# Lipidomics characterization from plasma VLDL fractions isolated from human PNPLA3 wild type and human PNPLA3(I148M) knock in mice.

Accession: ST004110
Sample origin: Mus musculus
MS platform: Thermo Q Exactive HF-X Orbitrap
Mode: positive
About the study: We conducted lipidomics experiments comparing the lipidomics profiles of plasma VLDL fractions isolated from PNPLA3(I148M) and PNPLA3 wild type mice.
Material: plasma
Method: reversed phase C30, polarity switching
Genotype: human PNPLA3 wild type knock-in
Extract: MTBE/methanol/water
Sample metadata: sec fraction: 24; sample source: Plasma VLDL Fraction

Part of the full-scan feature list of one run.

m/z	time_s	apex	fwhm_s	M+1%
225.207	1494	1.6e5	7	-
275.147	1494	1.6e5	20	-
257.114	1494	1.5e5	8	-
351.214	1494	1.3e5	19	-
1022.103	1495	2.0e5	48	-
1155.157	1495	1.6e5	15	-
725.688	1495	1.6e5	12	-
533.541	1495	1.6e5	6	-
1050.134	1495	1.5e5	7	-
600.469	1495	1.3e5	15	-
537.506	1495	1.3e5	6	-
1071.941	1496	1.3e5	6	-
309.167	1496	1.3e5	17	-
726.611	1497	3.0e5	137	-
686.440	1497	1.7e5	52	-
524.367	1497	1.5e5	25	-
232.165	1497	1.5e5	10	-
243.170	1497	1.4e5	15	-
637.625	1498	2.3e5	45	-
280.257	1498	1.4e5	9	-
381.340	1498	1.4e5	6	-
831.711	1498	1.4e5	9	-
320.256	1499	2.0e5	56	-
279.158	1499	1.7e5	12	-
477.478	1499	1.4e5	18	-
455.377	1500	3.4e5	218	-
229.105	1500	1.6e5	8	-
325.260	1500	1.3e5	6	-
765.720	1501	1.5e5	22	-
406.329	1503	4.4e5	146	-
248.124	1503	2.2e5	76	-
283.080	1503	3.4e5	152	-
1050.134	1503	1.5e5	5	-
245.136	1503	1.4e5	10	-
438.228	1504	2.8e5	215	-
408.332	1504	1.8e5	22	-
272.186	1504	1.6e5	11	-
419.315	1504	1.5e5	17	-
354.285	1504	1.4e5	5	-
309.153	1504	1.4e5	10	-
269.211	1504	1.3e5	10	-
798.720	1504	1.3e5	9	-
255.218	1505	2.1e5	161	-
1154.152	1505	1.9e5	25	-
407.335	1505	1.8e5	19	-
540.411	1505	1.7e5	8	-
420.332	1505	1.7e5	15	-
258.156	1506	2.0e5	57	-
305.157	1506	1.8e5	18	-
549.482	1506	1.8e5	15	-
432.281	1506	1.6e5	10	-
994.072	1506	1.5e5	5	-
214.216	1506	1.5e5	7	-
222.171	1506	1.5e5	25	-
466.376	1506	1.4e5	15	-
327.300	1506	1.4e5	9	-
329.245	1507	1.5e5	28	-
349.234	1507	1.4e5	8	-
278.160	1508	1.8e5	37	-
740.702	1508	1.6e5	17	-
211.144	1508	1.6e5	6	-
299.110	1509	4.5e5	150	-
437.193	1509	2.8e5	136	-
1049.130	1509	2.2e5	31	-
257.136	1509	1.9e5	96	-
210.085	1509	1.6e5	16	-
279.158	1509	1.4e5	4	-
211.169	1509	1.4e5	5	-
1071.061	1510	2.9e5	106	-
719.650	1510	2.6e5	86	-
1127.124	1510	2.4e5	100	-
875.755	1510	1.9e5	22	-
286.238	1510	1.9e5	39	-
658.511	1510	1.8e5	65	-
310.112	1510	1.7e5	7	-
288.253	1510	1.6e5	10	-
233.101	1510	1.5e5	9	-
278.269	1510	1.5e5	12	-
251.223	1510	1.3e5	7	-
202.144	1510	2.9e5	158	-
1155.156	1510	1.8e5	17	-
452.358	1511	2.1e5	47	-
830.710	1511	1.7e5	33	-
638.628	1511	1.5e5	7	-
561.572	1511	1.4e5	5	-
533.541	1512	1.5e5	13	-
215.125	1513	5.9e5	147	-
311.256	1513	2.2e5	135	-
204.159	1513	2.0e5	148	-
989.863	1514	2.9e5	128	-
751.633	1514	2.5e5	137	-
270.142	1514	2.3e5	148	-
406.293	1514	1.7e5	25	-
214.180	1514	1.4e5	8	-
393.298	1514	1.4e5	11	-
770.689	1515	3.4e5	135	-
496.385	1515	1.8e5	31	-
369.350	1515	1.7e5	16	-
440.314	1515	1.6e5	20	-
600.469	1515	1.6e5	13	-
419.315	1515	1.4e5	4	-
373.183	1516	2.3e5	151	-
248.112	1516	2.1e5	146	-
210.098	1517	1.8e5	38	-
443.334	1517	4.6e5	14	-
343.224	1517	2.7e5	131	-
341.266	1518	5.2e5	140	-
297.122	1518	4.6e5	243	-
261.131	1518	4.6e5	19	-
240.108	1518	3.2e5	9	-
457.277	1518	2.9e5	27	-
271.176	1518	2.7e5	14	-
257.114	1518	2.6e5	10	-
281.159	1518	2.5e5	77	-
413.323	1518	2.3e5	5	-
395.240	1518	2.3e5	5	-
276.119	1518	2.3e5	148	-
316.173	1518	2.2e5	6	-
251.125	1518	2.2e5	59	-
212.176	1518	2.0e5	13	-
320.146	1518	1.8e5	4	-
415.303	1519	6.0e5	8	-
226.191	1519	5.9e5	16	-
293.270	1519	3.1e5	45	-
297.228	1519	2.2e5	14	-
429.319	1519	2.2e5	10	-
230.101	1519	2.2e5	4	-
311.208	1519	2.2e5	7	-
291.254	1519	2.1e5	7	-
311.144	1520	6.3e5	9	-
241.096	1520	6.0e5	19	-
221.101	1520	5.6e5	8	-
279.182	1520	5.1e5	21	-
263.125	1520	4.4e5	39	-
235.119	1520	4.1e5	8	-
243.145	1520	3.9e5	32	-
296.133	1520	3.7e5	7	-
244.140	1520	3.7e5	10	-
210.160	1520	3.1e5	31	-
276.157	1520	3.1e5	14	-
282.117	1520	2.9e5	53	-
241.070	1520	2.8e5	18	-
285.192	1520	2.5e5	18	-
297.192	1520	2.4e5	13	-
243.091	1520	2.1e5	25	-
251.111	1521	7.1e5	156	-
293.233	1521	6.6e5	338	-
255.181	1521	6.0e5	34	-
289.161	1521	6.0e5	7	-
243.111	1521	5.9e5	45	-
277.238	1521	5.8e5	21	-
231.145	1521	5.4e5	17	-
214.130	1521	5.4e5	13	-
255.075	1521	5.4e5	16	-
361.233	1521	5.2e5	9	-
295.249	1521	4.9e5	10	-
254.124	1521	4.6e5	22	-
317.157	1521	4.5e5	21	-
260.135	1521	4.2e5	21	-
295.213	1521	4.1e5	14	-
219.160	1521	3.9e5	13	-
231.135	1521	3.2e5	38	-
255.145	1521	3.2e5	17	-
365.229	1521	3.2e5	17	-
248.045	1521	3.0e5	20	-
265.141	1521	2.9e5	13	-
218.126	1521	2.9e5	5	-
330.188	1521	2.8e5	4	-
322.162	1521	2.8e5	8	-
220.119	1521	2.7e5	16	-
331.209	1521	2.6e5	34	-
283.151	1521	2.6e5	11	-
387.211	1521	2.6e5	5	-
204.124	1521	2.2e5	39	-
232.155	1521	2.1e5	20	-
277.069	1521	2.1e5	11	-
279.144	1521	2.1e5	152	-
275.186	1521	1.9e5	20	-
269.161	1522	6.9e5	11	-
243.181	1522	6.3e5	16	-
362.926	1522	6.3e5	5	-
226.130	1522	6.1e5	9	-
335.219	1522	5.9e5	14	-
252.182	1522	5.6e5	20	-
349.234	1522	5.6e5	13	-
268.177	1522	5.5e5	16	-
263.187	1522	5.5e5	15	-
270.156	1522	5.2e5	8	-
222.135	1522	5.0e5	12	-
283.176	1522	4.6e5	43	-
248.151	1522	4.3e5	9	-
430.914	1522	3.9e5	4	-
274.151	1522	3.8e5	6	-
295.151	1522	3.7e5	11	-
295.956	1522	3.7e5	7	-
236.150	1522	3.7e5	11	-
399.210	1522	3.5e5	6	-
258.156	1522	3.4e5	10	-
277.166	1522	3.3e5	10	-
249.134	1522	3.3e5	12	-
307.176	1522	3.1e5	4	-
336.177	1522	3.1e5	10	-
349.198	1522	3.0e5	14	-
381.224	1522	2.9e5	10	-
372.199	1522	2.9e5	4	-
293.197	1522	2.8e5	18	-
238.130	1522	2.7e5	10	-
321.192	1522	2.7e5	6	-
263.149	1522	2.7e5	138	-
224.906	1522	2.0e5	48	-
213.005	1522	2.0e5	4	-
333.166	1522	1.9e5	15	-
280.139	1522	1.8e5	6	-
294.192	1522	1.8e5	8	-
347.194	1522	1.7e5	17	-
321.264	1522	1.6e5	4	-
367.209	1523	7.1e5	6	-
313.161	1523	6.8e5	7	-
351.214	1523	6.2e5	9	-
288.922	1523	5.9e5	6	-
282.156	1523	5.8e5	7	-
413.226	1523	5.0e5	7	-
303.156	1523	5.0e5	7	-
272.944	1523	5.0e5	5	-
455.235	1523	4.9e5	8	-
269.197	1523	4.8e5	21	-
355.209	1523	4.8e5	6	-
453.220	1523	4.7e5	7	-
277.140	1523	4.6e5	40	-
367.245	1523	4.6e5	11	-
279.156	1523	4.5e5	11	-
307.150	1523	4.3e5	9	-
329.157	1523	4.2e5	7	-
210.135	1523	3.9e5	9	-
230.186	1523	3.8e5	11	-
212.114	1523	3.7e5	5	-
280.176	1523	3.7e5	12	-
382.183	1523	3.7e5	6	-
401.226	1523	3.7e5	5	-
262.129	1523	3.6e5	7	-
249.207	1523	3.6e5	11	-
282.192	1523	3.6e5	14	-
289.116	1523	3.5e5	34	-
393.199	1523	3.3e5	8	-
267.144	1523	3.2e5	10	-
349.209	1523	3.1e5	8	-
423.209	1523	3.1e5	5	-
319.187	1523	3.0e5	11	-
377.204	1523	2.9e5	6	-
338.193	1523	2.8e5	12	-
335.144	1523	2.7e5	8	-
303.193	1523	2.7e5	10	-
396.199	1523	2.6e5	5	-
387.323	1523	2.6e5	13	-
377.229	1523	2.5e5	9	-
347.218	1523	2.5e5	12	-
266.124	1523	2.5e5	10	-
256.140	1523	2.5e5	11	-
278.197	1523	2.5e5	10	-
250.130	1523	2.5e5	9	-
303.254	1523	2.4e5	12	-
272.135	1523	2.4e5	7	-
289.140	1523	2.4e5	10	-
291.181	1523	2.3e5	7	-
343.209	1523	2.3e5	7	-
263.223	1523	2.3e5	9	-
380.204	1523	2.2e5	6	-
365.266	1523	2.1e5	11	-
381.199	1523	2.1e5	4	-
222.171	1523	1.9e5	18	-
346.162	1523	1.9e5	3	-
401.302	1523	1.9e5	18	-
205.170	1524	7.0e5	8	-
257.161	1524	7.0e5	10	-
283.187	1524	6.7e5	27	-
283.213	1524	6.5e5	14	-
309.167	1524	6.2e5	9	-
425.225	1524	5.6e5	6	-
467.236	1524	5.6e5	4	-
235.192	1524	5.4e5	20	-
321.166	1524	5.1e5	11	-
356.203	1524	5.1e5	6	-
427.241	1524	4.8e5	8	-
429.221	1524	4.6e5	7	-
321.239	1524	4.6e5	21	-
395.215	1524	4.5e5	7	-
439.204	1524	4.5e5	5	-
439.241	1524	4.2e5	6	-
354.188	1524	4.1e5	10	-
228.146	1524	4.1e5	26	-
213.207	1524	4.0e5	11	-
220.935	1524	3.9e5	7	-
365.193	1524	3.9e5	9	-
333.203	1524	3.7e5	11	-
247.155	1524	3.6e5	11	-
357.188	1524	3.6e5	7	-
368.203	1524	3.6e5	7	-
335.182	1524	3.6e5	10	-
441.220	1524	3.5e5	8	-
350.193	1524	3.5e5	6	-
305.172	1524	3.4e5	13	-
233.140	1524	3.4e5	13	-
352.209	1524	3.3e5	8	-
232.120	1524	3.2e5	10	-
205.108	1524	3.2e5	11	-
261.171	1524	3.2e5	10	-
363.250	1524	3.1e5	15	-
250.166	1524	3.1e5	11	-
411.210	1524	3.1e5	6	-
267.156	1524	2.9e5	26	-
365.155	1524	2.9e5	15	-
348.177	1524	2.8e5	7	-
384.199	1524	2.8e5	6	-
322.198	1524	2.8e5	11	-
407.215	1524	2.7e5	8	-
264.182	1524	2.7e5	12	-
308.183	1524	2.7e5	8	-
324.178	1524	2.6e5	8	-
369.224	1524	2.5e5	10	-
245.107	1524	2.5e5	32	-
334.199	1524	2.5e5	7	-
451.204	1524	2.5e5	3	-
216.146	1524	2.4e5	26	-
247.192	1524	2.4e5	11	-
379.208	1524	2.3e5	5	-
362.193	1524	2.3e5	6	-
342.188	1524	2.2e5	11	-
296.208	1524	2.2e5	17	-
392.994	1524	2.2e5	10	-
417.333	1524	2.2e5	8	-
317.193	1524	2.2e5	36	-
204.957	1524	2.0e5	5	-
391.245	1524	2.0e5	6	-
379.220	1524	5.4e5	9	-
307.224	1524	4.3e5	13	-
345.239	1524	4.2e5	10	-
443.236	1524	4.1e5	6	-
409.231	1524	4.0e5	7	-
412.318	1524	3.4e5	10	-
205.075	1524	3.2e5	11	-
265.132	1524	2.9e5	8	-
307.213	1524	2.8e5	18	-
266.161	1524	2.7e5	9	-
273.085	1524	2.5e5	8	-
437.225	1524	2.5e5	5	-
459.231	1524	2.4e5	5	-
340.209	1524	2.4e5	14	-
423.246	1524	2.3e5	5	-
289.202	1524	2.3e5	14	-
393.236	1524	1.9e5	4	-
210.173	1525	6.6e5	7	-
249.155	1525	5.7e5	11	-
280.096	1525	4.7e5	18	-
291.156	1525	4.2e5	13	-
351.250	1525	4.0e5	18	-
403.318	1525	3.8e5	11	-
381.236	1525	3.4e5	7	-
233.176	1525	3.0e5	14	-
243.019	1525	3.0e5	10	-
263.161	1525	3.0e5	13	-
320.183	1525	2.7e5	10	-
309.239	1525	2.7e5	28	-
299.208	1525	2.2e5	9	-
397.231	1525	2.1e5	11	-
278.234	1525	2.1e5	4	-
289.238	1525	2.1e5	16	-
421.230	1525	1.9e5	7	-
308.243	1525	1.6e5	7	-
308.208	1525	1.5e5	11	-
265.177	1526	6.4e5	13	-
211.093	1526	6.0e5	13	-
269.233	1526	5.5e5	10	-
301.223	1526	4.5e5	11	-
279.192	1526	4.4e5	30	-
291.193	1526	3.6e5	14	-
302.234	1526	1.7e5	11	-
457.277	1526	1.7e5	14	-
281.233	1527	6.3e5	14	-
347.230	1527	5.5e5	9	-
319.224	1527	5.1e5	18	-
229.166	1527	5.0e5	25	-
242.198	1527	4.8e5	9	-
305.208	1527	3.8e5	15	-
331.224	1527	3.7e5	20	-
266.197	1527	3.1e5	20	-
234.135	1527	2.9e5	19	-
327.214	1527	2.7e5	29	-
277.177	1527	2.4e5	9	-
305.245	1527	2.3e5	14	-
355.245	1527	2.2e5	18	-
251.198	1527	1.8e5	11	-
329.206	1527	1.7e5	16	-
291.167	1527	1.3e5	7	-
398.303	1528	6.9e5	11	-
295.224	1528	6.1e5	16	-
347.255	1528	4.5e5	14	-
325.234	1528	3.2e5	21	-
277.202	1528	3.2e5	19	-
349.271	1528	2.9e5	14	-
242.172	1528	2.7e5	12	-
